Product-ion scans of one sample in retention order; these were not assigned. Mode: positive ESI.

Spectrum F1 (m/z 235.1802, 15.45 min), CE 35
86.066, 100
87.129, 5

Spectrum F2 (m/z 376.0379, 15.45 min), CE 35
307.960, 100
309.073, 5

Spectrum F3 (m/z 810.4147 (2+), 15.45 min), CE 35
666.114, 14
679.886, 30
680.510, 22
722.350, 8
723.091, 7
736.546, 100
737.504, 10
787.915, 11
788.657, 7
793.589, 6
1065.452, 9
1164.516, 19
1165.478, 9
1221.449, 9

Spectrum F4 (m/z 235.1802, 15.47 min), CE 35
86.043, 100
87.118, 4

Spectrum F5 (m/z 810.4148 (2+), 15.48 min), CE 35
666.163, 16
679.799, 27
680.501, 28
722.311, 7
723.092, 7
736.556, 100
737.497, 12
787.885, 9
788.718, 12
793.513, 8
1065.418, 7
1164.533, 19
1165.519, 14
1221.484, 10

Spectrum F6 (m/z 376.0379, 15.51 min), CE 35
307.960, 100
308.919, 5

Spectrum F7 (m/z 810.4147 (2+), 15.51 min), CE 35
666.183, 18
679.801, 46
680.464, 45
722.643, 26
728.097, 9
736.372, 100
737.143, 83
787.755, 16
788.616, 17
793.146, 11
1065.407, 11
1164.488, 30
1165.542, 19
1221.523, 13

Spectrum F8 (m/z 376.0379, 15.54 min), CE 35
307.927, 100
308.988, 4

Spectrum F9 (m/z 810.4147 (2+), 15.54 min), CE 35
666.062, 23
679.589, 11
680.208, 75
722.581, 20
736.351, 100
737.036, 73
787.811, 17
788.548, 15
793.240, 11
1065.457, 11
1164.450, 29
1165.513, 18
1221.484, 12
1222.534, 9

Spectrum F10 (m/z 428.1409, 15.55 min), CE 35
135.006, 8
152.050, 100

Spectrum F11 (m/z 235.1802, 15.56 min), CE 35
86.066, 100
87.138, 6

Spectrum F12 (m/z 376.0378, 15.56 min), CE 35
307.920, 100
309.014, 5

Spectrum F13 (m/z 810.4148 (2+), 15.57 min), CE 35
666.082, 19
679.764, 45
680.560, 42
722.594, 20
736.382, 100
737.044, 70
788.014, 22
793.176, 11
994.359, 7
1065.410, 13
1164.461, 27
1165.493, 17
1221.493, 14
1222.563, 8

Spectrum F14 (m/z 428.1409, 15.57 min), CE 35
135.042, 8
152.051, 100

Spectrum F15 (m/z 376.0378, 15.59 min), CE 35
307.950, 100
308.930, 6

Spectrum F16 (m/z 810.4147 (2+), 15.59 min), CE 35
666.099, 14
679.794, 30
680.534, 29
722.718, 15
727.729, 5
736.579, 100
737.502, 13
788.030, 18
793.160, 6
1065.421, 9
1164.456, 19
1165.524, 12
1221.554, 10
1222.497, 5

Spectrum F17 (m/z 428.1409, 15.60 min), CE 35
135.018, 8
152.012, 100

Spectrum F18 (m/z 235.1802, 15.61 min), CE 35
86.027, 100
87.063, 5

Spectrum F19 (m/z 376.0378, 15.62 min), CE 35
308.014, 100

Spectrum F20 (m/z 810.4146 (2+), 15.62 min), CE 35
665.851, 10
666.556, 8
679.785, 33
680.504, 30
722.608, 14
736.157, 17
736.776, 100
788.087, 19
793.156, 9
994.349, 5
1065.437, 10
1164.448, 20
1165.467, 13
1221.525, 9

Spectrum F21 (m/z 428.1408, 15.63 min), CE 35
134.969, 7
152.054, 100

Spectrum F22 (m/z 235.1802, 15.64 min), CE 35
86.011, 100
87.037, 4

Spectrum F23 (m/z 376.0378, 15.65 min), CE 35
307.960, 100
308.945, 7

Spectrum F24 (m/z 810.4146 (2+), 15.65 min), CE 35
665.901, 8
666.663, 6
679.874, 31
680.534, 26
722.412, 8
728.012, 6
736.697, 100
787.858, 11
788.624, 9
793.623, 6
1065.428, 9
1164.470, 18
1165.519, 11
1221.515, 9

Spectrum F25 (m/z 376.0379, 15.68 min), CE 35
307.955, 100
308.943, 7

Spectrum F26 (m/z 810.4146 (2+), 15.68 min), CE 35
665.817, 14
680.022, 96
680.999, 17
722.356, 13
723.068, 13
736.310, 100
736.980, 93
787.855, 16
788.578, 15
793.193, 13
1065.399, 13
1164.458, 34
1165.506, 20
1221.449, 15

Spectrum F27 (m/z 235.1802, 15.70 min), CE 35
86.038, 100
87.111, 5

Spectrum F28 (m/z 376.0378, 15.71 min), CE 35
308.014, 100
308.980, 3

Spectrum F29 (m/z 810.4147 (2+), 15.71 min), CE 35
666.037, 26
679.828, 64
680.534, 40
722.595, 25
736.333, 100
736.992, 100
787.771, 19
788.650, 20
793.471, 14
1065.477, 16
1164.477, 33
1165.472, 22
1221.435, 13
1222.495, 9

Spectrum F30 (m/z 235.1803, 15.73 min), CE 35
85.999, 100
87.123, 6

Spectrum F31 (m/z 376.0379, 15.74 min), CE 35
307.908, 100
309.022, 7

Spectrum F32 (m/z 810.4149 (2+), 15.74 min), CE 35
665.879, 16
666.565, 13
680.022, 79
681.033, 13
722.400, 12
723.039, 11
736.305, 100
737.017, 92
787.808, 19
793.441, 12
1065.419, 13
1164.501, 29
1165.468, 20
1221.488, 12

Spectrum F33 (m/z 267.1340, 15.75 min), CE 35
121.033, 100
138.028, 72
221.130, 11
250.133, 89

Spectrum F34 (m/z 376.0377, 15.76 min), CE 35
307.964, 100
308.965, 5

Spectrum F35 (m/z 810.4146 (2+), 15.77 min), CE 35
665.826, 14
666.470, 14
679.778, 43
680.478, 41
722.347, 13
723.133, 9
736.355, 100
737.038, 73
787.816, 15
788.498, 20
1065.415, 14
1164.528, 30
1165.440, 20
1221.678, 13

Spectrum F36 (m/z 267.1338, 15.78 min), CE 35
121.047, 100
138.034, 75
221.121, 13
250.070, 98

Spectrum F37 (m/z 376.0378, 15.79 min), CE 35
307.936, 100
308.929, 7

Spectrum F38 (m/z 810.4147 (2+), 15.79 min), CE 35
665.819, 14
666.574, 12
680.030, 87
681.048, 12
722.385, 14
723.210, 13
736.263, 100
737.036, 90
787.873, 19
788.530, 12
1065.468, 12
1164.529, 34
1165.550, 20
1221.498, 13

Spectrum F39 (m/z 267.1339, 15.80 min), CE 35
121.040, 100
138.002, 73
221.141, 12
250.124, 92

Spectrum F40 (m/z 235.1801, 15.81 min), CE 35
86.046, 100
87.017, 4

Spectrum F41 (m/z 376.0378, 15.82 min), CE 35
307.955, 100
309.041, 8

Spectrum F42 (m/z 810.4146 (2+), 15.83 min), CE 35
666.078, 13
680.038, 55
681.003, 9
722.555, 14
736.577, 100
737.458, 14
787.839, 10
788.541, 10
793.150, 7
1065.385, 8
1164.473, 20
1165.477, 11
1221.484, 9
1222.496, 6

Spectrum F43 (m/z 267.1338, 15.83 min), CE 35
121.022, 100
138.055, 76
221.101, 13
249.062, 2
250.118, 95

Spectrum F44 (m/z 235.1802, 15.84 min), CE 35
86.073, 100
87.103, 5

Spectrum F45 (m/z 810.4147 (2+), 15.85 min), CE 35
666.090, 19
679.861, 53
680.549, 38
722.358, 13
723.055, 10
736.351, 100
737.047, 75
788.070, 24
793.571, 10
1065.383, 13
1164.469, 31
1165.483, 18
1221.429, 14
1222.517, 9

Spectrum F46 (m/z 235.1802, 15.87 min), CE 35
86.059, 100
87.057, 6

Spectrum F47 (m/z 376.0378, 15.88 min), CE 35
307.942, 100
309.045, 5

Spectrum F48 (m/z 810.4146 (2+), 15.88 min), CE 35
666.092, 13
679.782, 34
680.518, 32
722.638, 14
727.585, 6
736.553, 100
737.435, 12
787.816, 9
788.545, 10
793.184, 7
1065.400, 9
1164.518, 21
1165.534, 11
1221.496, 9

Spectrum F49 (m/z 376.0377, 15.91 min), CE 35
307.953, 100
309.058, 5

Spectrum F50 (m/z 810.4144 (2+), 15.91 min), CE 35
665.837, 12
666.609, 13
679.801, 47
680.496, 38
722.638, 17
736.354, 100
737.034, 68
788.059, 24
793.187, 9
1065.353, 12
1164.479, 24
1165.517, 18
1221.494, 14
1222.543, 8

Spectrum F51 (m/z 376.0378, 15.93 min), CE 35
307.977, 100
308.905, 6

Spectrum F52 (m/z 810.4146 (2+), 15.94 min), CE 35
666.121, 13
679.786, 28
680.498, 23
722.632, 11
735.989, 4
736.704, 100
787.842, 7
788.530, 9
793.665, 5
1065.422, 8
1164.455, 18
1165.467, 10
1221.489, 8
1222.527, 5

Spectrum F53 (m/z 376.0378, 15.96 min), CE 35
307.909, 100
308.944, 7

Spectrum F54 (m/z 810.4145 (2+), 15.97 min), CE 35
666.034, 22
680.025, 90
681.007, 14
722.365, 11
723.014, 12
736.302, 100
736.985, 91
788.035, 25
793.619, 10
1065.304, 16
1164.525, 36
1165.513, 16
1221.442, 15
1222.362, 11

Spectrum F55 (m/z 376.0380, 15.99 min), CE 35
307.954, 100
308.901, 5

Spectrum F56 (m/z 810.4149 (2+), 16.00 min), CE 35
666.028, 18
679.971, 82
680.984, 12
722.576, 21
727.990, 6
736.369, 100
737.053, 74
788.054, 28
793.548, 7
1065.431, 13
1164.466, 32
1165.476, 18
1221.456, 14
1222.552, 8

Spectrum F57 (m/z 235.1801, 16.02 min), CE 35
85.998, 100
87.066, 6

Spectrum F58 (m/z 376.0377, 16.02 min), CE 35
307.991, 100
308.978, 6

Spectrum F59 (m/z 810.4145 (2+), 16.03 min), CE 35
665.858, 9
666.551, 6
679.803, 30
680.487, 29
722.533, 14
736.558, 100
737.381, 11
787.813, 9
788.498, 10
1065.382, 10
1164.466, 20
1165.474, 12
1221.452, 9
1222.474, 8

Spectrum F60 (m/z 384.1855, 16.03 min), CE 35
127.066, 6
145.040, 8
163.000, 13
186.942, 8
205.076, 22
217.077, 21
222.086, 30
234.897, 8
258.789, 40
276.989, 16
294.253, 19
294.972, 100
366.163, 7
366.783, 8

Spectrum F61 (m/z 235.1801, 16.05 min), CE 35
86.039, 100
87.123, 5

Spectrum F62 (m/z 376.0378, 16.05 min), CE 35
307.921, 100
309.048, 8

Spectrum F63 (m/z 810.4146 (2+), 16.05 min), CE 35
665.858, 10
666.691, 8
680.046, 53
680.948, 8
722.397, 7
723.020, 8
736.557, 100
737.493, 14
788.046, 20
1065.375, 8
1164.457, 21
1165.529, 13
1221.495, 9
1222.509, 7

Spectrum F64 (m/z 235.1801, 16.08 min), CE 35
86.049, 100
87.082, 6

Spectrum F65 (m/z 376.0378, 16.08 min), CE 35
307.963, 100
308.898, 4

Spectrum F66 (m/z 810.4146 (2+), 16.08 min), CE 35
666.086, 29
679.786, 48
680.462, 44
722.443, 13
723.185, 13
736.346, 100
737.010, 84
787.998, 27
793.218, 12
1065.385, 18
1164.468, 35
1165.499, 18
1221.476, 13
1222.547, 9

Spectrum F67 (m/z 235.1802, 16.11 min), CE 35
86.036, 100
87.127, 5

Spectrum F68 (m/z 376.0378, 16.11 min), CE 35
307.903, 100
308.975, 7

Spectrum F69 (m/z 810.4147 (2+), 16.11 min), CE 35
665.782, 12
666.529, 12
679.988, 81
681.003, 12
722.670, 21
736.328, 100
737.041, 72
787.771, 15
788.552, 18
793.564, 9
1065.447, 13
1164.473, 28
1165.518, 14
1221.526, 12

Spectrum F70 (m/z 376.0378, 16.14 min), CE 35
307.925, 100
309.059, 5

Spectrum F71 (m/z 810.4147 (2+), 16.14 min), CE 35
666.136, 23
679.770, 50
680.524, 47
722.376, 14
723.111, 12
736.359, 100
737.071, 77
787.808, 14
788.563, 19
793.440, 9
1065.393, 15
1164.498, 29
1165.445, 17
1221.468, 13

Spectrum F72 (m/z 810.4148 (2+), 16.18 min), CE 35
665.804, 11
666.461, 14
679.783, 46
680.504, 41
722.538, 20
736.355, 100
737.029, 71
788.152, 20
793.076, 12
1065.379, 12
1066.409, 9
1164.525, 26
1165.470, 15
1221.521, 14

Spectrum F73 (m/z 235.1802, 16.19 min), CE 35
86.071, 100
87.142, 5

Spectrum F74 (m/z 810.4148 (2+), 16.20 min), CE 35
665.844, 11
666.493, 13
679.763, 52
680.505, 42
722.632, 23
736.333, 100
737.028, 66
788.077, 23
793.180, 12
1065.401, 12
1164.465, 29
1165.500, 18
1221.523, 12
1222.487, 10

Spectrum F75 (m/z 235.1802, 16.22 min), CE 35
86.035, 100
87.143, 5

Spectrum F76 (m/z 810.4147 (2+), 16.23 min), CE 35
666.093, 14
679.788, 29
680.541, 29
722.566, 13
736.571, 100
737.368, 10
787.853, 8
788.581, 8
793.139, 8
1065.461, 8
1164.470, 18
1165.476, 12
1221.473, 8
1222.521, 5

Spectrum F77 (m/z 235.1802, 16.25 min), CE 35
86.024, 100
87.098, 5

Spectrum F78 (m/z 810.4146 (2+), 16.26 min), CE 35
665.749, 15
666.521, 15
679.778, 50
680.543, 52
722.334, 12
723.025, 16
736.255, 100
737.051, 97
788.083, 33
793.504, 12
1065.510, 14
1164.451, 33
1165.555, 20
1221.522, 16

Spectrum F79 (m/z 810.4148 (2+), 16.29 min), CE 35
666.065, 13
680.048, 54
680.988, 7
722.374, 8
723.172, 6
736.536, 100
737.452, 17
788.104, 15
793.641, 7
1065.419, 7
1164.440, 19
1165.503, 12
1221.455, 9
1222.497, 6

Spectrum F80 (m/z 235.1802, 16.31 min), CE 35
86.009, 100
87.071, 4

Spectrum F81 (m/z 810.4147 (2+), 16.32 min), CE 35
666.047, 12
679.835, 26
680.487, 28
722.606, 14
727.718, 5
736.548, 100
737.422, 13
787.855, 9
788.608, 8
1065.430, 9
1164.477, 17
1165.527, 11
1221.574, 8
1222.569, 5

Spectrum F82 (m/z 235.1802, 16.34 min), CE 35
86.012, 100
87.066, 6

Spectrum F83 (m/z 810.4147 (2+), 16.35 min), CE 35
665.817, 10
666.611, 8
679.971, 53
680.852, 8
723.150, 7
736.537, 100
737.456, 16
787.775, 10
788.566, 10
1065.381, 9
1164.462, 19
1165.529, 11
1221.414, 6
1222.405, 7

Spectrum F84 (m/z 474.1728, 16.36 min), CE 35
327.136, 100
345.193, 35
456.104, 15

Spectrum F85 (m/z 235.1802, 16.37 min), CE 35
86.041, 100
87.068, 5

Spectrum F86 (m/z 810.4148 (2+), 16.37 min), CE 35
666.100, 14
680.061, 56
680.911, 6
722.352, 8
723.030, 9
736.524, 100
737.394, 13
788.217, 18
793.054, 6
994.347, 5
1065.388, 9
1164.450, 19
1165.495, 11
1221.589, 10

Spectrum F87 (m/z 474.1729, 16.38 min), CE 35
327.093, 100
345.099, 33
456.164, 14

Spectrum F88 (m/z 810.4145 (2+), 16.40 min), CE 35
665.803, 10
666.555, 8
679.814, 33
680.528, 29
722.411, 10
723.118, 6
736.524, 100
737.448, 15
788.078, 16
1065.474, 8
1164.516, 22
1165.461, 13
1221.538, 9
1222.560, 6

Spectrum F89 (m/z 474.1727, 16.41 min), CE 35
327.110, 100
345.123, 33
456.118, 15

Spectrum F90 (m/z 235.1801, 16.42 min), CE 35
86.009, 100
87.054, 5

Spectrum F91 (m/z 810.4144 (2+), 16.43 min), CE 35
666.029, 12
679.786, 28
680.490, 24
722.497, 11
735.994, 5
736.682, 100
788.051, 16
793.592, 7
1065.372, 7
1066.428, 5
1164.535, 18
1165.521, 9
1221.519, 8
1222.530, 5

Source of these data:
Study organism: Cucurbita maxima
Instrument: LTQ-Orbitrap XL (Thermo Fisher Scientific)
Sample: treatment: boiled; tissue: fruit; isolate: KDRI2022_SE67_CM0001
Study: LC-MS analysis of boiled squash
Repository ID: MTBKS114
